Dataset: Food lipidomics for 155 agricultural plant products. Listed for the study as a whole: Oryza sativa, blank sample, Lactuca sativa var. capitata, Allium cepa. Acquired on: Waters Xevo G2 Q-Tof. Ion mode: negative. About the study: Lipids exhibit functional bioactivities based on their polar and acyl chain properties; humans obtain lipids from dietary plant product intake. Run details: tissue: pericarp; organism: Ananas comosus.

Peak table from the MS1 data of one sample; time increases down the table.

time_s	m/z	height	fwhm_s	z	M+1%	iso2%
748	120.056	2.4e2	3	-	-	-
749	142.885	3.8e2	5	-	-	-
749	318.716	2.1e2	4	-	-	-
749	191.023	2.8e2	2	-	-	-
749	124.049	2.4e2	2	-	-	-
749	695.463	7.3e2	3	-	-	-
749	239.133	2.2e2	3	-	-	-
749	187.945	2.1e2	3	-	-	-
750	322.714	5.4e2	3	-	-	-
750	146.960	3.7e2	2	-	-	-
750	324.714	3.0e2	2	-	-	-
750	195.808	5.3e2	2	-	-	-
751	238.865	2.5e2	2	-	-	-
751	197.810	5.1e2	2	-	-	-
751	219.841	6.8e2	2	-	-	-
751	672.479	7.8e2	2	-	-	-
751	669.455	3.5e2	1	-	-	-
751	136.053	2.5e2	2	-	-	-
752	124.053	2.8e2	2	-	-	-
752	243.954	2.6e2	3	-	-	-
752	699.505	4.3e2	2	-	-	-
752	673.474	3.9e2	2	-	-	-
753	109.039	8.1e2	2	-	-	-
753	221.845	3.2e2	2	-	-	-
753	219.845	2.9e2	2	-	-	-
753	187.944	2.6e2	1	-	-	-
753	671.468	8.0e2	10	-	-	-
753	299.200	4.9e2	3	-	-	-
753	697.484	3.4e2	3	-	-	-
753	318.721	2.3e2	2	-	-	-
754	123.055	3.3e2	2	-	-	-
754	137.029	2.3e2	2	-	-	-
754	106.039	3.4e2	3	-	-	-
754	696.471	2.6e2	1	-	-	-
754	138.021	2.5e2	2	-	-	-
754	142.883	4.2e2	2	-	-	-
754	673.486	4.7e2	2	-	-	-
755	144.883	5.8e2	4	-	-	-
755	195.813	2.4e2	2	-	-	-
755	318.718	2.3e2	2	-	-	-
